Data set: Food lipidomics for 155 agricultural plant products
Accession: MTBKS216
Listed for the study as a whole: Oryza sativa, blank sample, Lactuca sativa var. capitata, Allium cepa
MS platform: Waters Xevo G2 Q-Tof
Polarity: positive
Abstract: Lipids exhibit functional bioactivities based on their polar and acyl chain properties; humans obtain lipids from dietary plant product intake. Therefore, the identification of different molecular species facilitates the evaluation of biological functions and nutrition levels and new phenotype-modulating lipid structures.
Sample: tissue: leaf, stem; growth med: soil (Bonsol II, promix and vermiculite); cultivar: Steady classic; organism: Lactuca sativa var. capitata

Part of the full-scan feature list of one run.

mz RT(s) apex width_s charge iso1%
485.7649 415 6.8e2 6 - -
690.4907 416 1.2e3 4 - -
149.0227 416 8.0e2 3 - -
425.3837 416 3.2e2 3 - -
688.4841 416 7.3e2 10 1 28
975.8071 416 7.2e2 6 1 28
691.5150 416 6.2e2 3 - -
903.5443 416 5.3e2 3 - -
392.2846 416 5.2e2 4 - -
808.5423 416 4.0e2 2 - -
850.5878 416 4.0e2 4 - -
719.4641 416 3.3e2 7 - -
582.5720 416 8.9e2 3 - -
564.5795 416 4.3e2 1 - -
598.6216 416 4.1e2 4 - -
874.7469 416 3.7e2 3 - -
599.4974 416 3.2e2 3 - -
563.5786 417 6.3e2 4 - -
1011.8659 417 6.2e2 3 1 64
1062.8515 417 3.9e2 3 - -
908.5036 417 3.5e2 3 - -
429.3737 417 3.4e2 3 - -
713.4929 417 4.0e2 8 - -
519.5139 417 9.4e2 6 - -
552.4374 417 8.6e2 2 - -
870.7100 417 7.4e2 6 - -
783.5687 417 5.7e2 5 - -
681.6193 417 4.3e2 3 - -
594.5847 417 4.0e2 3 - -
886.7448 417 7.8e2 5 - -
1010.8855 417 5.5e2 3 - -
338.3377 417 5.3e2 2 - -
786.5877 417 4.9e2 2 - -
787.5720 417 3.9e2 5 - -
665.6204 417 3.8e2 8 - -
812.6341 417 3.2e2 4 - -
759.5624 418 7.6e2 7 - -
712.4719 418 6.1e2 2 - -
756.5486 418 5.8e2 8 1 60
912.7734 418 3.8e2 2 - -
898.7247 418 1.3e3 13 1 62
780.5651 418 7.5e2 1 - -
637.6085 418 7.4e2 2 - -
1052.8811 418 4.2e2 3 - -
892.5369 418 4.1e2 8 - -
573.4768 418 3.9e2 4 - -
768.7108 419 1.0e3 3 - -
1010.8411 419 8.6e2 3 - -
846.2871 419 7.9e2 2 1 76
907.5321 419 4.3e2 4 - -
654.6368 419 3.8e2 3 - -
690.5069 419 1.5e3 2 1 44
551.4208 419 7.3e2 8 - -
125.1072 419 6.7e2 3 - -
1462.9871 419 6.4e2 3 - -
695.4605 419 6.2e2 2 - -
850.5673 419 3.9e2 3 - -
901.5333 419 3.5e2 3 - -
607.6030 419 1.2e3 3 1 28
870.6954 419 1.2e3 6 - -
872.7005 419 8.9e2 4 - -
716.5192 419 6.7e2 4 - -
758.5883 419 5.8e2 3 - -
781.5653 419 4.4e2 8 - -
864.6422 419 4.1e2 2 - -
1467.9691 419 3.3e2 3 - -
856.5353 420 9.5e2 2 - -
688.4954 420 6.7e2 4 - -
279.1533 420 3.7e2 2 - -
673.4722 420 3.5e2 2 - -
1465.0157 420 1.1e3 2 - -
747.6086 420 9.1e2 8 - -
710.4751 420 4.1e2 13 - -
549.5323 420 4.1e2 4 - -
1447.9430 420 3.7e2 6 - -
190.9579 420 9.8e2 2 - -
1011.8677 420 9.2e2 6 - -
578.5865 420 5.6e2 3 - -
808.5570 420 3.1e2 6 - -
885.5605 420 3.0e2 4 - -
537.4338 421 1.2e3 8 - -
899.7353 421 7.0e2 2 - -
392.2930 421 4.5e2 3 - -
599.4958 421 4.1e2 5 - -
169.1315 421 3.5e2 3 - -
612.4905 421 3.5e2 7 - -
1470.9378 421 3.4e2 2 - -
409.3802 421 3.3e2 3 - -
149.0238 421 6.4e2 7 - -
561.5648 421 5.1e2 4 - -
714.5130 422 1.3e3 7 - -
780.5502 422 8.2e2 5 - -
391.2824 422 1.4e3 10 - -
758.5742 422 1.1e3 9 - -
654.6216 422 7.7e2 5 - -
596.4870 422 6.4e2 8 - -
1449.9679 422 4.8e2 12 - -
397.3901 422 4.1e2 4 - -
552.4301 423 5.3e2 11 - -
578.5768 423 4.3e2 4 - -
786.5992 423 3.6e2 5 - -
596.5030 423 3.4e2 5 - -
850.6048 423 3.4e2 7 - -
787.5921 423 3.4e2 3 - -
941.6499 423 1.4e3 7 1 78
894.5467 423 8.0e2 10 - -
864.7089 423 7.2e2 4 1 33
784.5699 423 6.8e2 5 - -
561.5564 423 6.6e2 5 - -
167.0361 423 5.8e2 5 - -
1012.8302 423 4.5e2 5 - -
169.1354 423 4.3e2 11 - -
619.6219 423 3.7e2 3 - -
808.6896 423 3.6e2 11 - -
1450.0042 423 3.0e2 7 - -
900.7432 424 8.7e2 9 - -
129.1052 424 3.3e2 19 - -
897.0406 424 3.2e2 8 - -
712.4886 425 1.2e3 8 - -
872.6941 425 6.5e2 11 - -
884.7028 425 4.5e2 6 - -
553.5740 425 4.4e2 3 - -
263.1272 425 3.4e2 5 - -
871.6864 425 3.4e2 10 - -
842.6933 425 3.0e2 5 - -
942.7383 426 8.3e2 4 1 55
899.7240 426 5.1e2 5 - -
783.5646 426 4.7e2 7 - -
917.5462 426 4.2e2 5 - -
869.6751 426 4.0e2 5 - -
901.7706 426 4.0e2 7 - -
149.0262 426 3.9e2 5 - -
699.5940 426 1.5e3 4 1 23
1467.0050 426 1.4e3 10 - -
860.5332 426 9.1e2 7 1 71
928.7413 426 7.9e2 7 1 66
882.7096 426 7.8e2 5 - -
826.6681 426 7.1e2 4 - -
761.5755 426 5.1e2 3 - -
840.6552 426 4.8e2 9 - -
833.5781 426 4.7e2 5 - -
177.1649 426 4.1e2 5 - -
1450.9644 426 3.4e2 7 - -
832.6711 426 3.3e2 5 - -
650.6327 426 3.2e2 7 - -
603.4328 426 3.0e2 3 - -
840.6907 427 1.4e3 6 - -
758.5602 427 1.2e3 9 - -
577.5871 427 6.6e2 5 - -
237.1105 427 6.4e2 5 - -
905.5345 427 4.7e2 6 - -
551.4320 427 3.8e2 14 - -
245.2285 427 3.7e2 3 - -
171.1469 427 3.5e2 11 - -
856.7082 427 9.1e2 7 1 25
1467.0515 427 7.4e2 6 - -
896.5129 427 3.9e2 3 - -
785.5638 427 3.9e2 7 - -
279.1633 427 3.8e2 7 - -
908.5312 427 3.6e2 7 - -
633.6174 427 3.4e2 5 - -
599.4966 427 3.2e2 6 - -
1036.8295 428 9.5e2 6 1 53
603.5804 428 7.1e2 7 - -
695.4735 428 4.8e2 5 - -
696.4565 428 3.8e2 6 - -
759.5770 429 7.6e2 9 1 74
188.9614 429 4.9e2 10 - -
715.5048 430 8.5e2 9 1 55
756.5496 430 6.8e2 11 - -
543.4976 430 5.6e2 8 - -
816.6657 430 5.3e2 9 - -
1006.8048 430 5.3e2 3 - -
896.6949 430 4.9e2 7 - -
904.7405 430 4.8e2 4 - -
895.5358 430 4.2e2 16 - -
870.7284 430 3.9e2 11 - -
1468.0010 431 8.5e2 12 1 62
149.9311 431 6.5e2 7 - -
872.7053 431 5.5e2 8 - -
1038.8642 431 5.0e2 5 - -
1466.0149 431 7.4e2 6 - -
903.0335 431 6.9e2 5 - -
629.5991 431 5.1e2 8 - -
895.6639 431 4.9e2 7 - -
960.7634 431 4.0e2 3 - -
581.5763 432 1.4e3 7 - -
149.9340 432 5.8e2 10 - -
147.9330 432 5.5e2 10 - -
553.4230 432 4.1e2 7 - -
610.6124 432 3.8e2 7 - -
893.5333 433 1.2e3 4 1 58
758.5546 433 7.9e2 9 - -
900.5250 433 6.1e2 7 2 118
888.7408 433 3.2e2 7 - -
892.5259 433 3.2e2 9 - -
916.5453 434 4.5e2 13 - -
566.5470 434 4.2e2 6 - -
443.3668 434 4.0e2 6 - -
427.3727 434 3.0e2 6 - -
598.5776 435 8.0e2 5 - -
816.6778 435 5.0e2 6 - -
596.5006 435 5.0e2 5 - -
585.5146 435 3.1e2 9 - -
878.7401 435 3.1e2 5 - -
863.6067 436 4.5e2 3 - -
589.5505 436 4.3e2 15 - -
621.6006 436 4.3e2 12 - -
167.0365 436 3.6e2 4 - -
892.5555 436 3.5e2 3 - -
914.7841 436 9.6e2 4 1 40
651.4025 436 9.2e2 5 1 28
183.1441 436 3.7e2 8 - -
621.5754 436 3.3e2 4 - -
581.5674 437 1.5e3 15 1 27
893.5462 437 9.2e2 5 - -
760.5955 437 7.2e2 4 - -
785.5782 437 5.1e2 2 - -
870.6975 437 5.0e2 6 - -
207.1603 437 3.2e2 4 - -
916.5123 437 3.1e2 7 - -
544.5049 437 6.6e2 3 - -
695.4588 437 4.3e2 10 - -
915.5361 437 3.8e2 6 - -
596.4878 437 3.7e2 6 - -
892.7792 437 3.1e2 4 - -
891.0467 438 7.7e2 2 - -
914.7689 438 5.8e2 2 - -
896.5431 438 4.9e2 9 - -
890.0461 438 5.9e2 5 - -
608.5950 438 5.7e2 5 - -
169.1373 438 4.0e2 3 - -
1003.8527 438 3.9e2 4 - -
1080.9040 438 3.7e2 5 - -
427.3824 438 3.2e2 4 - -
623.6205 438 3.2e2 3 - -
871.6790 438 3.0e2 4 - -
892.7323 439 1.1e3 2 - -
1038.8850 439 9.7e2 5 - -
575.5000 439 9.6e2 3 - -
889.5317 439 6.6e2 5 - -
756.5625 439 6.1e2 5 - -
890.0215 439 5.4e2 4 2 60
780.5774 439 4.3e2 4 - -
170.1290 439 8.2e2 13 - -
139.1214 439 4.8e2 4 - -
907.5286 439 4.8e2 3 - -
902.5346 439 4.4e2 2 - -
704.6369 439 3.0e2 4 - -
565.5498 440 1.2e3 16 - -
629.5800 440 6.2e2 6 - -
890.5653 440 5.5e2 4 - -
784.5783 440 5.5e2 24 - -
748.6245 440 4.9e2 2 - -
1469.0354 440 4.5e2 7 - -
830.6621 440 3.5e2 2 - -
1079.9083 440 3.2e2 6 - -
391.2827 440 1.3e3 23 - -
538.4465 440 8.6e2 2 - -
717.5186 440 6.3e2 1 - -
907.7490 440 6.1e2 2 - -
747.5969 440 5.9e2 6 - -
712.4764 440 5.2e2 4 - -
897.0238 440 4.8e2 2 - -
581.5576 440 9.9e2 2 - -
1467.0073 440 8.9e2 13 - -
747.6085 440 8.1e2 5 - -
908.7572 440 5.9e2 4 1 76
894.5444 440 5.1e2 2 - -
147.9309 440 1.0e3 8 - -
829.7119 440 6.6e2 1 - -
171.1525 440 6.2e2 4 - -
581.5823 440 6.0e2 7 - -
552.4316 440 4.2e2 8 - -
757.8841 440 3.8e2 7 - -
872.6787 441 5.8e2 2 - -
190.9628 441 4.8e2 2 - -
897.0351 441 3.4e2 4 - -
1039.8875 441 6.8e2 6 1 66
1024.8347 441 5.1e2 5 - -
169.1332 442 8.8e2 16 - -
790.6980 442 6.8e2 5 - -
665.6268 442 5.0e2 5 - -
392.2859 442 4.8e2 21 - -
1024.8180 442 4.0e2 13 - -
908.5251 442 3.8e2 6 - -
409.3820 443 9.8e2 12 - -
1038.8955 443 8.4e2 7 - -
902.7893 443 7.6e2 6 - -
609.6175 443 4.7e2 5 - -
922.3068 443 4.4e2 5 - -
1010.8647 443 3.5e2 5 - -
740.6699 443 3.4e2 3 - -
1463.9769 443 3.1e2 12 - -
688.4795 444 6.1e2 9 - -
1465.9900 444 5.2e2 11 - -
748.6147 444 4.3e2 5 - -
279.1576 444 3.4e2 7 - -
535.5098 444 3.0e2 8 - -
963.7850 445 8.7e2 5 1 42
715.4992 445 6.8e2 6 - -
962.7930 445 6.1e2 7 - -
1464.9673 445 5.4e2 7 - -
1470.0409 445 3.7e2 5 - -
579.6080 445 3.7e2 8 - -
129.1023 445 3.3e2 11 - -
871.6859 445 3.1e2 6 - -
913.6641 445 1.1e3 6 - -
894.5588 445 1.0e3 10 - -
444.3688 445 1.0e3 6 - -
906.7452 445 9.7e2 4 1 66
915.7894 445 8.5e2 7 - -
760.5754 445 7.6e2 12 - -
665.6392 445 6.0e2 8 - -
445.3750 445 5.6e2 4 - -
1025.8158 445 4.0e2 11 - -
697.4796 445 3.5e2 11 - -
758.5646 447 1.5e3 16 - -
936.8006 447 9.5e2 6 - -
548.5519 447 3.1e2 8 - -
547.5406 448 1.2e3 8 - -
783.6502 449 6.9e2 5 - -
783.5660 449 6.5e2 17 - -
1039.8858 449 4.3e2 7 - -
750.6928 449 4.3e2 5 - -
854.7243 450 1.4e3 6 - -
855.7381 450 1.2e3 4 - -
704.6258 450 1.2e3 8 1 45
645.3455 450 7.1e2 7 - -
597.4857 450 6.8e2 6 - -
780.5602 450 6.0e2 6 - -
643.4267 450 3.3e2 4 - -
207.1583 450 3.2e2 8 - -
188.9575 451 8.4e2 7 - -
190.9599 451 7.3e2 8 - -
907.5337 451 6.8e2 8 - -
782.6380 451 6.2e2 6 - -
579.4307 451 6.2e2 10 - -
645.3563 451 5.1e2 9 - -
944.8069 451 5.0e2 3 - -
713.5087 451 4.4e2 10 - -
597.4356 451 4.2e2 8 - -
410.3891 451 3.1e2 7 - -
897.5451 451 3.0e2 6 - -
881.7414 451 9.0e2 4 - -
713.4922 451 5.5e2 11 - -
1010.8735 451 5.3e2 8 - -
884.7394 451 5.1e2 6 - -
666.6518 451 5.0e2 5 - -
834.7634 451 4.2e2 5 - -
871.6927 451 3.0e2 6 - -
921.7454 452 8.8e2 7 - -
397.3788 452 7.0e2 5 - -
606.6169 452 6.7e2 6 - -
756.5465 452 5.8e2 10 - -
335.2706 452 5.4e2 8 - -
279.2111 452 4.2e2 4 - -
399.2999 452 3.4e2 7 - -
1009.8354 452 1.4e3 15 - -
942.7868 452 6.3e2 9 - -
543.4867 452 5.6e2 11 - -
891.0652 452 5.1e2 4 - -
872.7094 452 4.3e2 7 - -
697.4638 452 3.2e2 6 - -
712.4920 453 1.5e3 42 - -
715.5046 453 1.2e3 8 - -
1108.9258 453 8.7e2 5 - -
579.4220 453 7.7e2 3 - -
859.6940 453 7.5e2 8 1 76
759.5712 453 6.5e2 23 - -
695.4674 453 5.4e2 9 - -
338.3409 453 5.4e2 9 - -
784.5589 453 5.1e2 23 - -
1468.0041 453 3.8e2 14 - -
321.2531 453 3.1e2 5 - -
445.3825 454 1.4e3 4 1 25
872.5748 454 1.4e3 34 - -
995.8572 454 1.3e3 2 - -
1466.9760 454 5.4e2 6 - -
392.3372 454 4.1e2 7 - -
786.5886 454 4.0e2 16 - -
792.5677 454 3.0e2 5 - -
551.4242 454 1.4e3 12 1 47
1179.7868 454 1.4e3 5 1 116
595.4740 454 1.2e3 6 - -
188.9561 454 1.1e3 9 - -
1108.8903 454 1.0e3 4 - -
891.5553 454 8.4e2 8 1 18
766.6825 454 7.9e2 5 1 55
457.3772 454 6.4e2 16 - -
591.5593 454 5.0e2 3 - -
1467.0337 454 4.5e2 10 - -
745.5929 454 4.1e2 9 - -
1464.9678 454 3.9e2 5 - -
255.2112 454 3.5e2 12 - -
656.6330 454 3.4e2 17 - -
1114.9065 454 3.1e2 5 - -
177.1636 455 1.5e3 7 - -
782.5691 455 1.1e3 20 - -
580.6006 455 7.7e2 5 - -
